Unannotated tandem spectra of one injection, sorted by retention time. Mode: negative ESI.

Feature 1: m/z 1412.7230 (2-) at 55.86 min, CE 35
* Masse 1328.635, Int. 100
* Masse 1350.608, Int. 46
* Masse 1390.616, Int. 39
* Masse 1372.606, Int. 22
* Masse 1381.680, Int. 19
* Masse 1104.240, Int. 13
* Masse 1316.609, Int. 13
* Masse 1338.548, Int. 8
* Masse 1359.574, Int. 7
* Masse 1341.543, Int. 4
* Masse 1394.753, Int. 4
* Masse 1319.673, Int. 4
* Masse 1269.177, Int. 2
* Masse 1368.433, Int. 2
* Masse 1225.136, Int. 2
* Masse 1364.008, Int. 2
* Masse 1360.536, Int. 1
* Masse 1315.541, Int. 1

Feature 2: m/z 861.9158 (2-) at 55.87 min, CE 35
* Masse 800.149, Int. 100
* Masse 822.067, Int. 8
* Masse 787.924, Int. 5
* Masse 813.301, Int. 4
* Masse 843.918, Int. 2
* Masse 788.653, Int. 2
* Masse 844.563, Int. 2
* Masse 808.915, Int. 1
* Masse 809.575, Int. 1

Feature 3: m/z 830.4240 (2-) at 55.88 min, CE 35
* Masse 809.642, Int. 100
* Masse 810.602, Int. 1

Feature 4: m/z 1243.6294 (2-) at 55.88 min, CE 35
* Masse 1181.597, Int. 100
* Masse 1104.105, Int. 30
* Masse 1159.612, Int. 27
* Masse 1172.731, Int. 20
* Masse 1221.655, Int. 16
* Masse 1225.927, Int. 15
* Masse 1203.159, Int. 15
* Masse 1973.177, Int. 8
* Masse 1117.215, Int. 7
* Masse 1969.111, Int. 7
* Masse 1921.602, Int. 6
* Masse 1995.392, Int. 6
* Masse 1163.719, Int. 5
* Masse 1980.536, Int. 5
* Masse 1226.543, Int. 5
* Masse 1158.172, Int. 4
* Masse 1160.330, Int. 4
* Masse 988.829, Int. 4

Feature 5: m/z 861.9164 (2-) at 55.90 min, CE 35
* Masse 800.062, Int. 100
* Masse 843.849, Int. 6
* Masse 788.061, Int. 6
* Masse 813.190, Int. 5
* Masse 821.663, Int. 5
* Masse 839.992, Int. 4
* Masse 843.172, Int. 3
* Masse 822.939, Int. 2
* Masse 629.709, Int. 2
* Masse 809.202, Int. 1
* Masse 661.877, Int. 1
* Masse 446.080, Int. 1
* Masse 777.561, Int. 1
* Masse 1550.977, Int. 1

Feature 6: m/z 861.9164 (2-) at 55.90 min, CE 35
* Masse 800.151, Int. 100
* Masse 822.100, Int. 7
* Masse 787.901, Int. 4
* Masse 844.128, Int. 3
* Masse 788.531, Int. 2
* Masse 812.990, Int. 2
* Masse 809.170, Int. 2
* Masse 813.605, Int. 2

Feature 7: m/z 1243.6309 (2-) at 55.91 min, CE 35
* Masse 1181.813, Int. 100
* Masse 1203.773, Int. 64
* Masse 1159.880, Int. 62
* Masse 1104.445, Int. 36
* Masse 1126.337, Int. 20
* Masse 1225.883, Int. 16
* Masse 1212.842, Int. 13
* Masse 1147.941, Int. 4
* Masse 1172.768, Int. 3
* Masse 1182.730, Int. 3
* Masse 1095.455, Int. 2
* Masse 1169.879, Int. 2
* Masse 1150.754, Int. 2
* Masse 1148.663, Int. 2
* Masse 1221.684, Int. 2
* Masse 1117.654, Int. 2
* Masse 1096.193, Int. 2
* Masse 1191.070, Int. 2

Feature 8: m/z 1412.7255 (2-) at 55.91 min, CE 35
* Masse 1328.654, Int. 100
* Masse 1350.590, Int. 45
* Masse 1390.701, Int. 33
* Masse 1372.683, Int. 22
* Masse 1381.604, Int. 15
* Masse 1104.114, Int. 13
* Masse 1316.658, Int. 11
* Masse 1315.727, Int. 6
* Masse 1359.642, Int. 6
* Masse 1338.738, Int. 5
* Masse 1303.607, Int. 4
* Masse 1319.878, Int. 3
* Masse 1337.928, Int. 3
* Masse 1394.693, Int. 2
* Masse 1269.104, Int. 2
* Masse 1385.844, Int. 2
* Masse 1351.532, Int. 2
* Masse 1281.874, Int. 2

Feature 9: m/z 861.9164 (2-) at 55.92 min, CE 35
* Masse 800.262, Int. 100
* Masse 801.031, Int. 11
* Masse 788.155, Int. 9
* Masse 822.637, Int. 6
* Masse 813.177, Int. 4
* Masse 821.871, Int. 4
* Masse 844.121, Int. 3
* Masse 809.267, Int. 2
* Masse 840.131, Int. 1

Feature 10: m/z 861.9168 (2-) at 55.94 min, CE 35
* Masse 800.195, Int. 100
* Masse 822.100, Int. 8
* Masse 787.915, Int. 6
* Masse 813.172, Int. 4
* Masse 843.993, Int. 3
* Masse 788.652, Int. 2
* Masse 809.216, Int. 2
* Masse 844.681, Int. 1
* Masse 1550.750, Int. 1

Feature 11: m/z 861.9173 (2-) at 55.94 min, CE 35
* Masse 799.995, Int. 100
* Masse 821.857, Int. 7
* Masse 787.959, Int. 6
* Masse 843.997, Int. 5
* Masse 813.034, Int. 4
* Masse 808.985, Int. 2
* Masse 787.160, Int. 2
* Masse 1550.715, Int. 1

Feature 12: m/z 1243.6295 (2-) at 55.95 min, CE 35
* Masse 1181.672, Int. 100
* Masse 1159.707, Int. 70
* Masse 1203.617, Int. 66
* Masse 1104.220, Int. 44
* Masse 1126.091, Int. 16
* Masse 1225.623, Int. 15
* Masse 1212.518, Int. 13
* Masse 1147.892, Int. 8
* Masse 1172.657, Int. 4
* Masse 1221.709, Int. 3
* Masse 1226.278, Int. 3
* Masse 1169.551, Int. 3
* Masse 1126.781, Int. 3
* Masse 1213.189, Int. 3
* Masse 1095.431, Int. 2
* Masse 1150.563, Int. 2
* Masse 871.073, Int. 1
* Masse 1660.700, Int. 1

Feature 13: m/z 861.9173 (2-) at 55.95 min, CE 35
* Masse 800.340, Int. 100
* Masse 788.165, Int. 7
* Masse 822.554, Int. 5
* Masse 821.798, Int. 5
* Masse 813.198, Int. 4
* Masse 844.298, Int. 3
* Masse 809.180, Int. 2
* Masse 840.033, Int. 1

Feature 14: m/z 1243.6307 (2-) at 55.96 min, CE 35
* Masse 1182.244, Int. 100
* Masse 1204.183, Int. 62
* Masse 1160.253, Int. 54
* Masse 1104.837, Int. 32
* Masse 1226.281, Int. 18
* Masse 1126.573, Int. 13
* Masse 1213.037, Int. 8
* Masse 1148.402, Int. 6
* Masse 1127.181, Int. 5
* Masse 1213.672, Int. 4
* Masse 1222.062, Int. 3
* Masse 1151.393, Int. 3
* Masse 1096.059, Int. 3
* Masse 1170.317, Int. 2
* Masse 1104.189, Int. 2
* Masse 1173.316, Int. 1
* Masse 1161.243, Int. 1

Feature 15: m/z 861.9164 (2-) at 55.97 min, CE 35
* Masse 799.997, Int. 100
* Masse 821.913, Int. 8
* Masse 788.060, Int. 8
* Masse 813.036, Int. 4
* Masse 844.042, Int. 3
* Masse 809.047, Int. 2
* Masse 1550.714, Int. 1
* Masse 839.874, Int. 1

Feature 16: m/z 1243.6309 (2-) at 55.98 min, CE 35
* Masse 1181.515, Int. 100
* Masse 1159.692, Int. 70
* Masse 1203.523, Int. 64
* Masse 1104.216, Int. 51
* Masse 1225.737, Int. 27
* Masse 1126.074, Int. 21
* Masse 1182.129, Int. 20
* Masse 1212.680, Int. 15
* Masse 1204.222, Int. 8
* Masse 1148.209, Int. 7
* Masse 1126.814, Int. 4
* Masse 1095.734, Int. 4
* Masse 1150.626, Int. 4
* Masse 1147.502, Int. 4
* Masse 1172.729, Int. 4
* Masse 1117.337, Int. 3
* Masse 1221.493, Int. 3
* Masse 1169.506, Int. 3

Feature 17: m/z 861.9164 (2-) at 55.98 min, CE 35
* Masse 800.244, Int. 100
* Masse 801.038, Int. 9
* Masse 822.071, Int. 8
* Masse 788.281, Int. 8
* Masse 844.229, Int. 4
* Masse 813.003, Int. 3
* Masse 813.697, Int. 2
* Masse 822.993, Int. 2
* Masse 809.626, Int. 2

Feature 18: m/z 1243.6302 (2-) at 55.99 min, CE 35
* Masse 1182.209, Int. 100
* Masse 1204.203, Int. 72
* Masse 1160.249, Int. 61
* Masse 1104.776, Int. 38
* Masse 1226.288, Int. 19
* Masse 1126.766, Int. 18
* Masse 1213.294, Int. 15
* Masse 1148.320, Int. 5
* Masse 1222.355, Int. 4
* Masse 1170.334, Int. 3
* Masse 1173.377, Int. 3
* Masse 1151.247, Int. 2
* Masse 1149.016, Int. 2
* Masse 1096.188, Int. 2
* Masse 1118.062, Int. 1
* Masse 1161.259, Int. 1
* Masse 1205.351, Int. 1
* Masse 1996.820, Int. 1

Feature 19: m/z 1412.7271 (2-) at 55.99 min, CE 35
* Masse 1329.370, Int. 100
* Masse 1351.344, Int. 56
* Masse 1391.351, Int. 45
* Masse 1382.390, Int. 20
* Masse 1373.048, Int. 11
* Masse 1104.690, Int. 11
* Masse 1373.681, Int. 10
* Masse 1316.959, Int. 10
* Masse 1317.734, Int. 7
* Masse 1339.188, Int. 6
* Masse 1360.175, Int. 6
* Masse 1395.345, Int. 4
* Masse 1360.846, Int. 4
* Masse 1338.421, Int. 3
* Masse 1339.819, Int. 2
* Masse 1269.785, Int. 2
* Masse 1330.383, Int. 2
* Masse 1342.419, Int. 2

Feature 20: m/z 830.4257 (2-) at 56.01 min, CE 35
* Masse 808.616, Int. 100

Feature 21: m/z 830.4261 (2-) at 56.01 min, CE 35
* Masse 808.581, Int. 100
* Masse 701.485, Int. 18
* Masse 811.876, Int. 8
* Masse 779.686, Int. 6
* Masse 766.034, Int. 4
* Masse 683.373, Int. 4
* Masse 656.765, Int. 3
* Masse 810.211, Int. 3
* Masse 634.539, Int. 2
* Masse 790.992, Int. 2
* Masse 657.575, Int. 2
* Masse 806.443, Int. 2
* Masse 786.785, Int. 1
* Masse 468.303, Int. 1
* Masse 243.231, Int. 1
* Masse 548.374, Int. 1
* Masse 813.331, Int. 1
* Masse 803.081, Int. 1

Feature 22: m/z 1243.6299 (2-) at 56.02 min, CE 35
* Masse 1181.626, Int. 100
* Masse 1203.564, Int. 67
* Masse 1159.680, Int. 59
* Masse 1104.191, Int. 33
* Masse 1126.253, Int. 19
* Masse 1212.633, Int. 16
* Masse 1225.555, Int. 15
* Masse 1147.842, Int. 6
* Masse 1104.835, Int. 4
* Masse 1226.168, Int. 4
* Masse 1169.591, Int. 3
* Masse 1221.552, Int. 2
* Masse 1172.539, Int. 2
* Masse 1150.709, Int. 2
* Masse 1095.469, Int. 2
* Masse 1117.309, Int. 2
* Masse 871.032, Int. 1

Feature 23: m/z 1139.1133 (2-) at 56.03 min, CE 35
* Masse 1099.330, Int. 100
* Masse 1121.309, Int. 5
* Masse 1087.330, Int. 3
* Masse 1100.274, Int. 2

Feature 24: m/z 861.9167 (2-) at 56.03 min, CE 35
* Masse 800.655, Int. 100
* Masse 788.618, Int. 7
* Masse 822.361, Int. 6
* Masse 801.479, Int. 4
* Masse 844.646, Int. 4
* Masse 823.122, Int. 3
* Masse 813.459, Int. 3
* Masse 809.695, Int. 2
* Masse 814.176, Int. 2
* Masse 1551.746, Int. 1

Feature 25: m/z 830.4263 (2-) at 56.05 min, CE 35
* Masse 808.436, Int. 100
* Masse 701.544, Int. 18
* Masse 811.997, Int. 13
* Masse 456.583, Int. 9
* Masse 586.426, Int. 8
* Masse 789.990, Int. 7
* Masse 634.684, Int. 4
* Masse 812.862, Int. 4
* Masse 577.281, Int. 3
* Masse 339.190, Int. 3
* Masse 786.542, Int. 3
* Masse 389.143, Int. 3
* Masse 486.738, Int. 3
* Masse 993.899, Int. 3
* Masse 443.328, Int. 3
* Masse 1366.347, Int. 2
* Masse 271.238, Int. 2
* Masse 884.677, Int. 2

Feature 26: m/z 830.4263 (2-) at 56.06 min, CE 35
* Masse 808.660, Int. 100

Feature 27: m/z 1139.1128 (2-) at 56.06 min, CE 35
* Masse 1099.361, Int. 100
* Masse 1121.340, Int. 5
* Masse 1087.147, Int. 2
* Masse 1108.442, Int. 1

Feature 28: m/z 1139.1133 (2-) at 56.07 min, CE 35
* Masse 1099.107, Int. 100
* Masse 1121.130, Int. 6
* Masse 1087.157, Int. 3
* Masse 1100.078, Int. 1
* Masse 1108.216, Int. 1

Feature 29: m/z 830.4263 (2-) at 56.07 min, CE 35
* Masse 808.765, Int. 100
* Masse 809.556, Int. 6

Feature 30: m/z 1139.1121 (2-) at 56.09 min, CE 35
* Masse 1099.369, Int. 100
* Masse 1121.389, Int. 5
* Masse 1087.344, Int. 3
* Masse 1108.431, Int. 2
* Masse 1100.315, Int. 1

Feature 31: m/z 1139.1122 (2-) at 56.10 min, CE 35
* Masse 1099.102, Int. 100
* Masse 1099.865, Int. 5
* Masse 1121.087, Int. 3
* Masse 1087.209, Int. 3
* Masse 1108.342, Int. 1

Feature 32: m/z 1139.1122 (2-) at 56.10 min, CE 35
* Masse 1099.561, Int. 100
* Masse 1121.776, Int. 3
* Masse 1121.141, Int. 2
* Masse 1087.904, Int. 2
* Masse 1087.156, Int. 1

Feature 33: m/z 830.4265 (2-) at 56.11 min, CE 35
* Masse 808.396, Int. 100
* Masse 812.418, Int. 62
* Masse 735.053, Int. 37
* Masse 701.538, Int. 17
* Masse 358.409, Int. 16
* Masse 586.365, Int. 15
* Masse 813.141, Int. 13
* Masse 471.397, Int. 11
* Masse 499.713, Int. 11
* Masse 801.355, Int. 11
* Masse 790.195, Int. 11
* Masse 577.606, Int. 11
* Masse 690.075, Int. 10
* Masse 685.893, Int. 7
* Masse 731.659, Int. 7
* Masse 683.190, Int. 6
* Masse 768.115, Int. 4
* Masse 657.526, Int. 4

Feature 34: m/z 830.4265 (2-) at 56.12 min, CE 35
* Masse 808.577, Int. 100
* Masse 809.202, Int. 19
* Masse 701.385, Int. 10
* Masse 812.322, Int. 7
* Masse 702.513, Int. 5
* Masse 769.482, Int. 4
* Masse 732.330, Int. 4
* Masse 635.348, Int. 3
* Masse 634.407, Int. 2
* Masse 654.517, Int. 2
* Masse 341.965, Int. 2
* Masse 615.837, Int. 2
* Masse 822.438, Int. 2
* Masse 814.224, Int. 1
* Masse 657.733, Int. 1

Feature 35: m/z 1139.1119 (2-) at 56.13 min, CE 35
* Masse 1099.125, Int. 100
* Masse 1121.155, Int. 4
* Masse 1087.232, Int. 4
* Masse 1108.217, Int. 2

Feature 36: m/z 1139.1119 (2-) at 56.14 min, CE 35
* Masse 1099.533, Int. 100
* Masse 1121.423, Int. 6
* Masse 1087.870, Int. 2
* Masse 1087.070, Int. 2
* Masse 1108.437, Int. 1

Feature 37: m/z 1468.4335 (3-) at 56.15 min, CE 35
* Masse 1976.740, Int. 100
* Masse 1446.152, Int. 34
* Masse 1450.696, Int. 20
* Masse 1446.852, Int. 18
* Masse 1428.301, Int. 8
* Masse 1451.811, Int. 7
* Masse 1415.682, Int. 6
* Masse 772.367, Int. 6
* Masse 1241.973, Int. 6
* Masse 1303.895, Int. 5
* Masse 1804.952, Int. 4
* Masse 1424.391, Int. 4
* Masse 604.561, Int. 4
* Masse 1870.164, Int. 3
* Masse 1269.085, Int. 3
* Masse 1979.096, Int. 3
* Masse 1413.740, Int. 3
* Masse 1991.045, Int. 3

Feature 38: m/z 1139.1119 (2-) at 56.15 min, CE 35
* Masse 1099.850, Int. 100
* Masse 1121.831, Int. 5
* Masse 1087.931, Int. 3
* Masse 1108.731, Int. 1

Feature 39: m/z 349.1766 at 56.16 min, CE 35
* Masse 218.094, Int. 100
* Masse 130.002, Int. 57
* Masse 200.095, Int. 12
* Masse 269.021, Int. 9
* Masse 277.161, Int. 8
* Masse 216.230, Int. 6
* Masse 260.221, Int. 6
* Masse 305.288, Int. 5
* Masse 242.094, Int. 3
* Masse 164.009, Int. 3
* Masse 331.330, Int. 2
* Masse 174.114, Int. 2
* Masse 330.266, Int. 1
* Masse 115.993, Int. 1

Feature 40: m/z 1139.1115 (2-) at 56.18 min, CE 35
* Masse 1099.522, Int. 100
* Masse 1121.885, Int. 3
* Masse 1087.226, Int. 3
* Masse 1121.139, Int. 2
* Masse 1087.927, Int. 2

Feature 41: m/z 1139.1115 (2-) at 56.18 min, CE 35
* Masse 1099.959, Int. 100
* Masse 1121.865, Int. 4
* Masse 1087.558, Int. 2
* Masse 1088.291, Int. 1
* Masse 1991.125, Int. 1

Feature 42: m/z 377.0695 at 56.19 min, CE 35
* Masse 297.144, Int. 100
* Masse 298.164, Int. 2

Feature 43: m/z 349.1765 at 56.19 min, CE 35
* Masse 218.049, Int. 100
* Masse 130.033, Int. 57
* Masse 200.110, Int. 15
* Masse 277.177, Int. 11
* Masse 269.068, Int. 9
* Masse 260.089, Int. 8
* Masse 216.143, Int. 7
* Masse 305.233, Int. 4
* Masse 331.202, Int. 2
* Masse 164.124, Int. 2
* Masse 115.855, Int. 1
* Masse 241.850, Int. 1
* Masse 174.035, Int. 1

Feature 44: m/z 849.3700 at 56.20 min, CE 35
* Masse 831.389, Int. 100
* Masse 769.490, Int. 39
* Masse 787.570, Int. 17
* Masse 745.477, Int. 4
* Masse 827.174, Int. 4
* Masse 813.205, Int. 2
* Masse 839.909, Int. 2

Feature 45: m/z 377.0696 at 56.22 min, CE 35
* Masse 297.190, Int. 100

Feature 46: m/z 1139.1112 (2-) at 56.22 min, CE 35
* Masse 1099.869, Int. 100
* Masse 1121.815, Int. 5
* Masse 1087.852, Int. 5
* Masse 1108.891, Int. 2

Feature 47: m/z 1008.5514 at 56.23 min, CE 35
* Masse 667.516, Int. 100
* Masse 784.482, Int. 27
* Masse 671.441, Int. 18
* Masse 654.456, Int. 14
* Masse 353.363, Int. 8
* Masse 543.412, Int. 7
* Masse 990.560, Int. 7
* Masse 833.500, Int. 7
* Masse 877.434, Int. 7
* Masse 795.464, Int. 5
* Masse 538.474, Int. 5
* Masse 649.413, Int. 5
* Masse 443.428, Int. 3
* Masse 481.414, Int. 3
* Masse 879.652, Int. 3
* Masse 985.842, Int. 2
* Masse 441.268, Int. 2
* Masse 897.693, Int. 2

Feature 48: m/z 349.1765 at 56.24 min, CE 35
* Masse 218.113, Int. 100
* Masse 129.997, Int. 57
* Masse 200.093, Int. 11
* Masse 260.085, Int. 8
* Masse 277.229, Int. 7
* Masse 269.131, Int. 7
* Masse 216.194, Int. 5
* Masse 305.205, Int. 4
* Masse 331.216, Int. 3
* Masse 174.097, Int. 2
* Masse 242.244, Int. 2
* Masse 115.980, Int. 1

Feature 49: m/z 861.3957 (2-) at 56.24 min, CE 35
* Masse 1464.533, Int. 100
* Masse 1465.576, Int. 37
* Masse 740.947, Int. 33
* Masse 846.590, Int. 29
* Masse 731.925, Int. 29
* Masse 716.987, Int. 28
* Masse 1434.743, Int. 28
* Masse 1446.582, Int. 16
* Masse 725.920, Int. 14
* Masse 843.461, Int. 14
* Masse 837.285, Int. 13
* Masse 800.063, Int. 12
* Masse 722.793, Int. 9
* Masse 992.535, Int. 7
* Masse 559.947, Int. 5
* Masse 837.935, Int. 5
* Masse 489.437, Int. 5
* Masse 617.546, Int. 4

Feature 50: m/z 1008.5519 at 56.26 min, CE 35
* Masse 667.475, Int. 100
* Masse 784.517, Int. 27
* Masse 671.390, Int. 22
* Masse 654.470, Int. 14
* Masse 353.295, Int. 11
* Masse 543.504, Int. 8
* Masse 877.457, Int. 7
* Masse 990.609, Int. 7
* Masse 795.635, Int. 6
* Masse 833.461, Int. 6
* Masse 538.400, Int. 4
* Masse 649.337, Int. 4
* Masse 443.375, Int. 3
* Masse 653.657, Int. 3
* Masse 879.659, Int. 2
* Masse 540.515, Int. 2
* Masse 330.300, Int. 2
* Masse 907.720, Int. 2

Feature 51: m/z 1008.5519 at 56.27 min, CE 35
* Masse 667.476, Int. 100
* Masse 668.428, Int. 58
* Masse 784.498, Int. 28
* Masse 785.598, Int. 22
* Masse 671.446, Int. 20
* Masse 654.434, Int. 14
* Masse 353.338, Int. 13
* Masse 672.465, Int. 10
* Masse 543.370, Int. 10
* Masse 991.682, Int. 8
* Masse 655.401, Int. 7
* Masse 878.554, Int. 7
* Masse 990.661, Int. 7
* Masse 877.391, Int. 6
* Masse 795.510, Int. 5
* Masse 649.532, Int. 5
* Masse 354.426, Int. 5
* Masse 796.532, Int. 5

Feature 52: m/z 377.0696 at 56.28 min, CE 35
* Masse 297.162, Int. 100

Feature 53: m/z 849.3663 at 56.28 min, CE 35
* Masse 831.295, Int. 100
* Masse 769.469, Int. 39
* Masse 745.384, Int. 5
* Masse 787.536, Int. 5
* Masse 813.450, Int. 3
* Masse 808.895, Int. 2
* Masse 675.611, Int. 2
* Masse 832.147, Int. 1

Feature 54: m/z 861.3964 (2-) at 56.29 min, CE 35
* Masse 1464.566, Int. 100
* Masse 1465.537, Int. 24
* Masse 741.023, Int. 22
* Masse 716.845, Int. 19
* Masse 837.314, Int. 18
* Masse 731.869, Int. 18
* Masse 1434.633, Int. 16
* Masse 843.379, Int. 14
* Masse 723.050, Int. 13
* Masse 799.916, Int. 12
* Masse 846.492, Int. 9
* Masse 726.020, Int. 9
* Masse 935.615, Int. 8
* Masse 1435.733, Int. 7
* Masse 1446.636, Int. 6
* Masse 847.147, Int. 5
* Masse 992.531, Int. 4
* Masse 842.416, Int. 4

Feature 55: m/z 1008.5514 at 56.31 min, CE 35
* Masse 667.442, Int. 100
* Masse 784.481, Int. 28
* Masse 671.441, Int. 21
* Masse 654.371, Int. 17
* Masse 353.365, Int. 11
* Masse 543.466, Int. 8
* Masse 990.547, Int. 8
* Masse 877.625, Int. 6
* Masse 795.448, Int. 6
* Masse 833.644, Int. 5
* Masse 538.369, Int. 4
* Masse 649.440, Int. 4
* Masse 443.433, Int. 4
* Masse 879.621, Int. 3
* Masse 540.426, Int. 2
* Masse 481.451, Int. 2
* Masse 668.284, Int. 2
* Masse 340.291, Int. 2

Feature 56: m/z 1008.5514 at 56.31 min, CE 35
* Masse 667.424, Int. 100
* Masse 668.444, Int. 44
* Masse 784.545, Int. 27
* Masse 671.442, Int. 19
* Masse 654.457, Int. 15
* Masse 785.507, Int. 15
* Masse 353.361, Int. 10
* Masse 543.406, Int. 10
* Masse 672.480, Int. 8
* Masse 877.409, Int. 7
* Masse 655.483, Int. 7
* Masse 990.569, Int. 6
* Masse 538.453, Int. 6
* Masse 833.523, Int. 5
* Masse 991.538, Int. 5
* Masse 795.451, Int. 5
* Masse 649.488, Int. 5
* Masse 443.284, Int. 4

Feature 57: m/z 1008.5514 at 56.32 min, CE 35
* Masse 668.480, Int. 100
* Masse 667.471, Int. 48
* Masse 669.461, Int. 48
* Masse 785.478, Int. 29
* Masse 786.471, Int. 18
* Masse 672.457, Int. 17
* Masse 655.360, Int. 15
* Masse 671.485, Int. 13
* Masse 353.328, Int. 11
* Masse 673.577, Int. 11
* Masse 784.600, Int. 10
* Masse 878.552, Int. 10
* Masse 991.749, Int. 9
* Masse 992.695, Int. 8
* Masse 654.287, Int. 8
* Masse 656.509, Int. 8
* Masse 354.327, Int. 7
* Masse 650.393, Int. 6

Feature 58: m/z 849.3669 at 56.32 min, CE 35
* Masse 831.393, Int. 100
* Masse 769.409, Int. 55
* Masse 787.438, Int. 6
* Masse 813.303, Int. 6
* Masse 745.428, Int. 3
* Masse 799.625, Int. 2
* Masse 832.763, Int. 1
* Masse 675.531, Int. 1

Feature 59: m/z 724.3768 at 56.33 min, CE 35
* Masse 644.428, Int. 100
* Masse 706.227, Int. 23
* Masse 620.450, Int. 14
* Masse 662.464, Int. 7
* Masse 437.464, Int. 5
* Masse 550.469, Int. 2
* Masse 688.531, Int. 2
* Masse 618.591, Int. 2
* Masse 684.733, Int. 1
* Masse 683.861, Int. 1
* Masse 664.478, Int. 1

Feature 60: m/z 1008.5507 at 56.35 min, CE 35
* Masse 667.442, Int. 100
* Masse 668.457, Int. 52
* Masse 784.478, Int. 32
* Masse 671.453, Int. 20
* Masse 785.520, Int. 17
* Masse 353.287, Int. 13
* Masse 654.467, Int. 12
* Masse 543.395, Int. 10
* Masse 672.477, Int. 8
* Masse 655.510, Int. 7
* Masse 877.358, Int. 7
* Masse 991.512, Int. 6
* Masse 990.522, Int. 6
* Masse 833.521, Int. 5
* Masse 649.431, Int. 5
* Masse 795.349, Int. 5
* Masse 443.246, Int. 5
* Masse 878.446, Int. 5

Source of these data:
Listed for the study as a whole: food metagenome, blank sample
Acquired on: LTQ-FT (Thermo Fisher Scientific)
Sample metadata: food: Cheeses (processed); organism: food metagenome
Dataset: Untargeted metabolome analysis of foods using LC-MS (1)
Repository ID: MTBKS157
